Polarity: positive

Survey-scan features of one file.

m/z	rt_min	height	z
691.683	15.86	7.5e1	-
393.328	15.86	7.2e1	-
714.687	15.86	6.8e1	1
384.355	15.86	6.1e1	-
418.347	15.86	5.0e1	-
529.559	15.86	4.9e1	-
557.484	15.86	1.6e2	-
419.342	15.86	9.8e1	-
353.292	15.86	9.8e1	-
683.610	15.86	8.5e1	-
457.457	15.86	5.6e1	-
703.700	15.86	5.6e1	-
378.316	15.86	5.0e1	-
609.612	15.87	1.7e2	-
514.442	15.87	1.3e2	-
473.386	15.87	1.3e2	-
513.422	15.87	1.2e2	-
661.641	15.87	1.1e2	-
335.287	15.87	1.1e2	-
500.526	15.87	9.9e1	-
673.640	15.87	8.9e1	-
339.282	15.87	6.2e1	-
664.666	15.88	1.7e2	-
455.439	15.88	1.2e2	-
363.273	15.88	1.2e2	-
726.652	15.88	8.5e1	-
371.310	15.88	6.5e1	-
921.727	15.88	5.5e1	-
142.997	15.88	5.4e1	-
601.538	15.89	1.9e2	-
676.666	15.89	1.9e2	-
635.625	15.89	1.6e2	-
555.450	15.89	1.0e2	-
541.439	15.89	8.8e1	-
444.361	15.89	7.3e1	-
689.674	15.89	6.6e1	-
417.328	15.89	5.0e1	-
453.414	15.90	1.7e2	-
617.578	15.90	1.7e2	-
613.541	15.90	1.4e2	-
499.508	15.90	1.4e2	-
627.569	15.90	1.2e2	-
583.499	15.90	1.2e2	-
409.356	15.90	1.1e2	-
397.346	15.90	1.0e2	-
639.664	15.90	8.7e1	-
406.347	15.90	8.6e1	-
381.327	15.90	5.5e1	-
423.367	15.91	1.9e2	-
545.486	15.91	1.9e2	-
615.551	15.91	1.9e2	-
678.678	15.91	1.5e2	-
654.600	15.91	1.5e2	-
663.660	15.91	1.2e2	-
282.285	15.91	1.2e2	-
514.435	15.91	1.1e2	-
377.304	15.91	1.0e2	-
366.320	15.91	9.3e1	-
703.558	15.91	9.3e1	-
407.348	15.91	9.2e1	-
413.383	15.91	8.5e1	-
431.344	15.91	7.9e1	-
713.646	15.91	7.3e1	-
432.361	15.91	7.3e1	-
395.344	15.91	6.7e1	-
616.454	15.91	6.5e1	-
489.415	15.91	1.7e2	-
645.612	15.91	1.3e2	-
380.330	15.91	1.1e2	-
669.614	15.91	7.5e1	-
355.308	15.91	6.1e1	-
445.344	15.92	1.7e2	-
599.529	15.92	1.6e2	-
684.611	15.92	1.5e2	-
652.663	15.92	1.5e2	-
698.630	15.92	1.5e2	-
459.367	15.92	1.4e2	-
498.401	15.92	1.3e2	-
643.580	15.92	1.2e2	-
666.686	15.92	1.2e2	-
143.967	15.92	1.1e2	-
583.487	15.92	1.0e2	-
486.508	15.92	9.6e1	-
702.691	15.92	8.8e1	-
746.565	15.92	8.5e1	-
399.365	15.92	7.0e1	-
417.334	15.92	6.1e1	-
405.333	15.92	5.6e1	-
723.489	15.92	4.1e1	-
626.569	15.93	1.8e2	-
437.377	15.93	1.7e2	-
557.475	15.93	1.7e2	-
631.586	15.93	1.4e2	-
542.569	15.93	1.2e2	-
712.641	15.93	1.2e2	-
365.294	15.93	1.0e2	-
556.578	15.93	9.9e1	-
659.633	15.93	9.3e1	-
397.353	15.93	9.3e1	-
540.442	15.93	9.1e1	-
383.333	15.93	6.8e1	-
573.517	15.94	2.0e2	-
446.368	15.94	1.3e2	-
611.628	15.94	1.1e2	-
556.591	15.94	9.9e1	-
427.404	15.94	8.8e1	-
675.537	15.94	5.5e1	-
145.961	15.94	4.8e1	-
612.547	15.95	2.0e2	-
424.383	15.95	2.0e2	-
629.573	15.95	1.4e2	-
434.374	15.95	1.3e2	-
716.690	15.95	7.9e1	1
414.406	15.95	7.2e1	-
738.674	15.95	6.0e1	-
387.284	15.95	4.2e1	-
631.593	15.96	1.5e2	-
625.646	15.96	1.2e2	-
353.298	15.96	9.8e1	-
652.561	15.96	8.5e1	-
149.030	15.96	7.1e1	-
747.575	15.96	7.0e1	-
410.366	15.97	1.9e2	-
621.614	15.97	1.9e2	-
640.591	15.97	1.9e2	-
691.698	15.97	6.5e1	-
706.713	15.97	6.1e1	-
720.725	15.97	4.7e1	-
555.570	15.97	2.0e2	-
485.498	15.97	1.1e2	-
744.579	15.97	5.7e1	-
791.595	15.97	4.7e1	-
341.933	15.97	4.1e1	-
670.612	15.98	1.8e2	-
453.420	15.98	1.7e2	-
557.485	15.98	1.7e2	-
678.686	15.98	1.3e2	-
661.649	15.98	1.1e2	-
555.454	15.98	9.2e1	-
653.551	15.98	8.6e1	-
511.401	15.98	6.7e1	-
661.510	15.98	6.0e1	-
382.344	15.98	5.6e1	-
417.326	15.98	5.1e1	-
102.094	15.98	4.3e1	-
542.455	15.99	2.0e2	-
571.495	15.99	1.9e2	-
475.402	15.99	1.8e2	-
487.393	15.99	1.5e2	-
498.397	15.99	1.3e2	-
541.439	15.99	1.0e2	-
724.659	15.99	8.8e1	-
368.325	15.99	7.5e1	-
457.458	15.99	5.4e1	-
834.635	15.99	4.4e1	-
658.628	16.00	1.8e2	-
684.631	16.00	1.2e2	-
407.342	16.00	7.8e1	-
378.312	16.00	6.0e1	-
481.352	16.00	5.9e1	-
395.351	16.00	5.8e1	-
243.891	16.00	5.8e1	-
569.583	16.01	2.0e2	-
516.461	16.01	2.0e2	-
672.636	16.01	1.8e2	-
515.434	16.01	1.4e2	-
443.344	16.01	1.1e2	-
597.505	16.01	1.0e2	-
513.411	16.01	1.0e2	-
692.702	16.01	9.4e1	-
598.630	16.01	9.3e1	-
471.367	16.01	9.1e1	-
392.321	16.01	8.4e1	-
429.330	16.01	7.5e1	-
687.663	16.01	7.2e1	-
273.176	16.01	5.4e1	-
709.616	16.01	5.2e1	-
609.610	16.02	1.9e2	-
410.369	16.02	1.6e2	-
459.372	16.02	1.5e2	-
666.684	16.02	1.3e2	-
645.608	16.02	1.2e2	-
527.437	16.02	1.2e2	-
555.466	16.02	1.1e2	-
409.362	16.02	1.1e2	-
746.574	16.02	8.6e1	-
406.345	16.02	7.4e1	-
674.533	16.02	7.1e1	-
660.490	16.02	7.1e1	-
921.714	16.02	6.6e1	1
714.552	16.02	4.5e1	-
633.611	16.02	1.9e2	-
617.581	16.02	1.8e2	-
573.523	16.02	1.7e2	-
655.588	16.02	9.8e1	-
472.389	16.02	8.8e1	-
427.398	16.02	8.8e1	-
714.672	16.02	8.6e1	-
539.422	16.02	6.3e1	-
384.359	16.02	5.4e1	-
418.346	16.02	5.1e1	-
543.577	16.02	4.9e1	-
707.496	16.02	4.2e1	-
706.604	16.02	4.2e1	-
327.273	16.02	4.2e1	-
702.546	16.03	1.4e2	-
629.581	16.03	1.3e2	-
380.334	16.03	1.1e2	-
357.271	16.03	9.2e1	-
469.356	16.03	8.1e1	-
653.678	16.03	7.3e1	-
430.442	16.03	4.6e1	-
515.542	16.03	4.1e1	-
463.403	16.04	1.8e2	-
426.408	16.04	1.8e2	-
435.372	16.04	1.7e2	-
448.391	16.04	1.7e2	-
686.663	16.04	1.3e2	-
597.622	16.04	1.1e2	-
381.328	16.04	7.4e1	-
406.351	16.04	7.0e1	-
661.500	16.04	6.2e1	-
383.337	16.04	5.4e1	-
730.708	16.04	5.2e1	-
577.399	16.04	4.4e1	-
690.682	16.05	1.4e2	-
498.401	16.05	1.2e2	-
658.505	16.05	1.2e2	-
641.574	16.05	1.1e2	-
665.676	16.05	1.1e2	-
427.391	16.05	1.0e2	-
485.501	16.05	8.2e1	-
666.585	16.05	7.6e1	-
673.647	16.05	7.3e1	-
613.547	16.06	1.7e2	-
557.480	16.06	1.6e2	-
651.657	16.06	1.3e2	-
446.375	16.06	1.0e2	-
702.687	16.06	9.8e1	1
291.260	16.06	5.9e1	-
223.995	16.06	5.8e1	-
687.526	16.06	5.5e1	-
559.504	16.07	1.9e2	-
654.596	16.07	1.5e2	-
583.594	16.07	1.3e2	-
597.614	16.07	1.2e2	-
355.306	16.07	9.0e1	-
407.348	16.07	8.5e1	-
397.351	16.07	8.2e1	-
680.702	16.07	7.6e1	-
669.598	16.07	7.5e1	-
405.331	16.07	6.6e1	-
375.278	16.07	6.6e1	-
403.306	16.07	6.1e1	-
339.283	16.07	4.7e1	-
404.329	16.07	4.4e1	-
706.706	16.08	9.6e1	-
392.313	16.08	7.8e1	-
398.378	16.08	6.9e1	-
399.277	16.08	6.2e1	-
663.468	16.08	5.5e1	-
313.242	16.08	4.8e1	-
864.671	16.08	4.7e1	-
658.621	16.08	1.9e2	-
722.631	16.08	5.9e1	-
543.570	16.08	5.0e1	-
640.594	16.09	1.9e2	-
423.367	16.09	1.8e2	-
623.624	16.09	1.7e2	-
501.421	16.09	1.7e2	-
460.390	16.09	1.4e2	-
182.979	16.09	1.1e2	-
513.420	16.09	1.0e2	-
471.376	16.09	8.9e1	-
695.598	16.09	8.2e1	-
575.418	16.09	7.3e1	-
382.342	16.09	6.1e1	-
790.592	16.09	5.6e1	-
513.521	16.10	1.5e2	-
686.652	16.10	1.3e2	-
675.660	16.10	9.7e1	-
485.493	16.10	8.7e1	-
714.688	16.10	7.7e1	-
425.278	16.10	6.3e1	-
587.534	16.11	1.9e2	-
664.673	16.11	1.8e2	-
437.385	16.11	1.8e2	-
485.393	16.11	1.5e2	-
651.654	16.11	1.2e2	-
500.424	16.11	1.2e2	-
409.357	16.11	1.1e2	-
483.379	16.11	8.1e1	-
432.364	16.11	7.1e1	-
747.571	16.11	6.3e1	-
637.640	16.12	1.6e2	-
686.533	16.12	1.6e2	-
692.692	16.12	1.0e2	-
540.442	16.12	1.0e2	-
417.325	16.12	7.6e1	-
718.719	16.12	7.4e1	-
428.426	16.12	7.1e1	-
418.350	16.12	5.8e1	-
617.469	16.12	5.6e1	-
497.376	16.12	5.4e1	-
470.376	16.12	5.2e1	-
542.461	16.13	2.0e2	-
499.404	16.13	1.3e2	-
700.669	16.13	1.2e2	-
353.293	16.13	1.0e2	-
363.284	16.13	9.5e1	-
726.653	16.13	8.9e1	-
413.386	16.13	8.5e1	-
399.357	16.13	7.8e1	-
389.290	16.13	6.8e1	-
715.574	16.13	4.2e1	-
625.643	16.13	1.1e2	-
354.298	16.13	7.9e1	-
676.673	16.14	1.7e2	1
668.613	16.14	1.5e2	-
542.567	16.14	1.3e2	-
366.319	16.14	1.1e2	-
472.393	16.14	9.3e1	-
616.471	16.14	8.2e1	-
343.306	16.14	4.2e1	-
571.491	16.15	2.0e2	-
672.640	16.15	1.7e2	-
596.511	16.15	1.1e2	-
541.442	16.15	9.7e1	-
468.376	16.15	9.0e1	-
583.487	16.15	9.0e1	-
699.624	16.15	8.5e1	-
611.518	16.15	8.5e1	-
349.284	16.15	8.4e1	-
747.581	16.15	6.6e1	-
701.678	16.15	6.1e1	-
467.343	16.15	5.9e1	-
404.325	16.15	5.2e1	-
745.570	16.15	4.6e1	-
601.529	16.16	2.0e2	-
437.386	16.16	1.9e2	-
465.344	16.16	1.8e2	-
649.643	16.16	1.4e2	-
647.626	16.16	1.3e2	-
513.420	16.16	1.3e2	-
659.627	16.16	1.3e2	-
682.615	16.16	1.1e2	-
407.341	16.16	8.7e1	-
741.445	16.16	6.1e1	-
284.921	16.16	4.4e1	-
487.395	16.17	1.8e2	-
696.635	16.17	9.6e1	-
387.279	16.17	6.8e1	-
559.494	16.18	2.0e2	-
542.451	16.18	1.9e2	-
448.390	16.18	1.6e2	-
527.435	16.18	1.4e2	-
434.375	16.18	1.2e2	-
393.325	16.18	1.0e2	-
461.275	16.18	7.3e1	-
653.550	16.18	6.7e1	-
728.687	16.18	6.4e1	-
744.574	16.18	5.6e1	-
922.730	16.18	4.6e1	-
473.382	16.19	1.5e2	-
335.284	16.19	1.2e2	-
556.583	16.19	1.2e2	-
367.314	16.19	1.1e2	-
408.362	16.19	1.1e2	-
419.339	16.19	8.9e1	-
351.274	16.19	6.5e1	-
466.343	16.19	6.3e1	-
352.307	16.19	6.3e1	-
418.345	16.19	5.7e1	-
760.561	16.19	5.6e1	-
503.435	16.19	2.0e2	-
621.608	16.19	1.9e2	-
573.409	16.19	1.8e2	-
461.386	16.19	1.7e2	-
651.666	16.19	1.1e2	-
282.287	16.19	8.0e1	-
341.292	16.19	6.6e1	-
413.283	16.19	6.2e1	-
695.574	16.19	5.9e1	-
343.303	16.19	4.9e1	-
465.420	16.20	1.9e2	-
557.472	16.20	1.6e2	-
643.595	16.20	1.1e2	-
675.659	16.20	1.0e2	-
405.326	16.20	6.4e1	-
688.528	16.20	5.9e1	-
610.185	16.20	4.9e1	-
633.603	16.21	1.7e2	-
678.678	16.21	1.6e2	-
411.371	16.21	1.3e2	-
446.366	16.21	1.1e2	-
692.698	16.21	1.0e2	-
514.546	16.21	8.3e1	-
679.693	16.21	7.3e1	-
694.719	16.21	5.2e1	-
501.416	16.22	1.6e2	-
